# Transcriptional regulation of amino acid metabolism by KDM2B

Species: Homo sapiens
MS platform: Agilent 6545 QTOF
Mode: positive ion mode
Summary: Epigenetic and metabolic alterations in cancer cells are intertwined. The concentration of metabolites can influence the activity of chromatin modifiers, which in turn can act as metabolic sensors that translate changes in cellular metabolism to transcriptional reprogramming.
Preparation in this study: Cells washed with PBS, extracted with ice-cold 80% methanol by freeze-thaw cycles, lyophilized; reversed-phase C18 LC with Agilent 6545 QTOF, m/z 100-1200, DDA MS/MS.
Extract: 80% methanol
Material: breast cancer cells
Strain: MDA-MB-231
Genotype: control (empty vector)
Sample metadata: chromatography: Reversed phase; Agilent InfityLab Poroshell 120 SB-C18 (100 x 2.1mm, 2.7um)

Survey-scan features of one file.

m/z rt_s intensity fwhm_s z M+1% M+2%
305.0796 291 1.8e5 5 - - -
206.1016 291 7.6e5 4 1 8 -
120.0655 291 2.3e5 60 - - -
382.1606 291 2.3e5 4 1 15 -
168.0076 291 2.0e5 239 - - -
384.1134 292 3.0e5 4 1 14 -
247.1280 292 1.7e5 4 - - -
203.1386 292 1.5e5 4 - - -
235.1105 293 4.6e5 4 1 18 -
412.7102 294 2.1e5 4 2 45 -
205.0025 294 1.9e5 71 - - -
311.1267 295 2.5e5 4 1 13 -
434.1223 295 2.0e5 8 - - -
229.1539 295 1.7e5 4 - - -
297.1112 296 5.2e5 4 1 12 -
158.0960 296 1.8e5 37 - - -
493.1955 296 2.6e5 4 1 22 -
247.1015 296 2.5e5 4 2 16 -
392.1484 296 1.9e5 4 1 14 -
239.1484 297 1.5e5 5 - - -
234.1331 298 2.6e5 19 - - -
135.1014 300 1.5e6 4 - - -
180.1588 300 1.5e6 4 1 9 -
224.1657 300 3.0e5 4 - - -
260.1599 300 2.8e5 4 - - -
313.6837 300 2.8e5 4 2 28 -
111.0442 300 1.9e5 11 - - -
192.1013 300 1.5e5 4 - - -
147.0648 301 1.9e5 5 - - -
143.0700 301 1.8e5 32 - - -
245.0585 301 6.9e5 4 - - -
290.1162 301 3.0e5 4 1 14 -
253.1174 302 1.1e6 4 1 13 -
146.1172 303 6.7e5 4 - - -
280.1284 304 3.6e5 4 1 13 -
197.1280 304 3.4e5 4 - - -
243.1821 304 2.6e5 6 2 31 -
481.7358 306 2.3e5 4 2 49 -
367.1493 307 8.9e5 6 1 19 3
318.1653 307 5.4e5 4 - - -
113.0598 307 4.0e5 13 - - -
403.1809 307 1.6e5 4 1 17 -
436.2283 307 1.5e5 5 1 16 -
194.1172 307 4.7e5 106 - - -
319.1488 308 2.8e5 5 - - -
366.1648 308 1.5e5 6 - - -
293.1155 309 2.5e5 4 - - -
288.1950 309 3.3e5 287 - - -
129.0544 309 2.6e5 8 - - -
165.1120 310 1.7e5 3 - - -
227.0784 311 1.4e6 5 1 12 -
118.0651 311 1.4e6 3 - - -
294.1441 311 1.4e6 4 - - -
305.0212 311 5.7e5 5 1 13 46
250.1543 311 4.6e5 4 - - -
336.0397 311 2.8e5 5 1 18 -
221.0917 311 2.3e5 6 - - -
258.0079 311 1.9e5 5 - - -
431.1682 311 1.7e5 3 1 37 -
243.0525 311 1.7e5 4 - - -
326.2068 311 1.6e5 21 - - -
463.1048 311 1.6e5 4 - - -
144.0804 311 1.4e6 4 - - -
304.0135 311 8.6e5 5 - - -
289.0486 311 5.9e5 5 - - -
160.0752 311 2.8e5 5 - - -
143.0725 311 2.7e5 4 - - -
237.0866 311 2.3e5 5 - - -
462.0973 311 1.8e5 4 - - -
142.0649 311 1.8e5 4 - - -
251.1018 311 1.6e5 6 - - -
203.0811 311 1.6e5 3 - - -
86.0969 312 4.2e5 4 - - -
200.0913 312 2.9e5 5 - - -
392.1470 312 2.0e5 4 1 16 -
158.0836 313 3.8e5 6 - - -
162.9912 313 3.1e5 304 - - -
223.1073 313 2.7e5 4 - - -
218.1381 315 4.7e5 6 - - -
141.0907 315 3.9e5 7 - - -
216.0859 315 1.7e5 4 - - -
235.1685 315 1.5e5 31 - - -
231.1696 316 5.4e5 4 - - -
311.1266 316 2.9e5 4 - - -
357.1100 316 2.6e5 4 1 18 -
506.8040 316 3.3e5 4 2 52 -
149.9971 316 1.8e5 15 - - -
338.2040 317 8.5e5 4 3 51 -
234.0787 317 3.2e5 4 - - -
90.0917 317 3.1e5 702 - - -
152.0703 318 1.6e5 16 - - -
237.1225 319 1.3e6 4 1 13 -
127.0387 319 5.9e5 165 - - -
229.1174 319 2.9e5 4 - - -
136.9893 320 1.1e6 310 - - -
347.1911 320 4.3e5 4 - - -
274.1751 320 3.4e5 4 1 14 -
264.1433 320 2.9e5 37 - - -
307.1316 321 4.6e5 9 - - -
270.1676 322 3.3e5 5 2 21 -
253.1212 323 1.0e6 5 1 10 -
190.0528 323 2.1e5 3 - - -
222.0787 324 1.1e6 5 1 8 -
150.0581 324 4.8e5 4 - - -
267.1331 324 9.0e5 4 - - -
324.0926 326 1.3e6 4 1 12 6
136.0616 326 1.2e6 5 - - -
281.1127 326 8.5e5 4 1 14 -
338.1081 326 5.7e5 4 1 13 -
323.0961 326 3.3e5 5 - - -
356.1185 326 2.3e5 4 - - -
337.1112 326 1.6e5 4 - - -
109.1012 326 1.6e5 9 - - -
296.0806 327 5.1e5 4 1 13 -
310.1486 327 3.2e5 4 1 13 -
458.2595 327 1.6e5 7 1 28 -
342.1029 327 1.5e5 5 1 14 -
314.0911 328 1.3e6 5 1 12 -
173.0283 328 1.2e6 298 - - -
413.2018 328 3.4e5 7 1 19 -
152.1278 329 6.1e5 4 - - -
180.1588 329 5.5e5 4 - - -
293.1158 329 5.6e5 4 1 13 -
277.1178 329 3.3e5 4 - - -
192.0647 330 9.2e5 4 1 12 -
383.1491 330 4.9e5 4 1 14 -
205.9873 331 2.2e5 301 - - -
270.1539 332 5.7e5 4 1 10 -
229.1539 332 2.4e5 13 - - -
253.1272 332 2.1e5 4 - - -
367.1489 333 2.0e5 4 1 20 -
1093.9414 334 1.5e5 4 - - -
284.2057 334 6.0e5 4 1 12 -
1094.4460 334 3.4e5 4 1 9 -
1094.1926 334 3.0e5 4 2 87 -
875.7561 334 2.9e5 4 - - -
875.5562 334 2.8e5 4 1 15 -
875.9580 334 2.4e5 4 - - -
1094.9459 334 1.7e5 4 - - -
181.0283 334 1.5e5 97 - - -
191.9713 335 1.8e5 92 - - -
258.6620 337 1.5e6 7 2 28 -
393.1797 337 5.6e5 5 1 17 4
160.0425 338 1.3e6 4 - - -
178.0528 338 6.0e5 4 - - -
195.0795 338 2.2e5 3 - - -
277.1178 338 1.5e5 4 - - -
125.0388 339 2.2e5 330 - - -
86.0605 341 3.2e5 97 - - -
263.1416 342 8.3e5 4 - - -
279.1361 342 5.9e5 4 1 14 -
478.7513 342 1.7e5 4 2 47 -
166.9844 344 5.2e5 252 - - -
527.1799 346 1.2e6 4 1 24 3
264.0933 346 1.2e6 4 2 24 -
232.1537 347 2.4e5 36 1 12 -
204.1227 347 2.7e5 9 - - -
216.1225 347 2.0e5 11 - - -
181.0379 347 1.6e5 9 - - -
404.7055 348 2.4e5 4 2 34 -
421.2545 350 2.7e5 4 1 22 -
130.1588 352 9.8e5 6 - - -
120.0807 352 6.7e5 4 - - -
190.1069 352 3.2e5 9 - - -
247.0739 352 1.4e6 5 - - -
160.1328 354 8.1e5 4 - - -
129.0909 354 7.9e5 6 - - -
147.1012 354 2.4e5 5 - - -
167.1062 354 1.7e5 77 - - -
333.1545 354 3.9e5 4 - - -
277.1178 354 3.6e5 5 - - -
168.9799 354 2.0e5 230 - - -
419.1972 354 1.6e5 4 2 70 -
157.1332 355 1.4e6 64 - - -
345.1104 355 2.0e5 4 - - -
155.0698 355 1.5e5 68 - - -
246.1693 356 6.3e5 5 - - -
302.1593 356 2.2e5 44 1 14 -
103.1313 358 1.6e5 43 - - -
264.0933 359 1.5e6 4 2 25 -
527.1799 359 1.3e6 4 1 27 4
222.0787 359 2.1e5 4 - - -
238.0736 359 1.7e5 4 - - -
217.0963 360 4.6e5 4 - - -
601.3344 360 3.4e5 6 1 36 9
143.1063 360 2.4e5 14 - - -
181.0379 360 1.7e5 7 - - -
301.1704 360 1.6e5 5 2 40 -
457.2525 361 2.7e5 4 2 46 -
250.1278 362 1.5e5 56 - - -
105.0336 362 9.2e5 4 - - -
225.1229 362 4.6e5 4 1 13 -
120.0655 362 1.6e5 94 - - -
470.6152 363 1.9e5 4 3 68 -
248.0333 364 2.2e5 5 - - -
264.1432 364 3.1e5 6 - - -
292.1744 364 3.0e5 57 1 13 -
103.0868 365 4.8e5 10 - - -
247.0738 367 6.2e5 6 - - -
289.1754 368 1.5e5 6 - - -
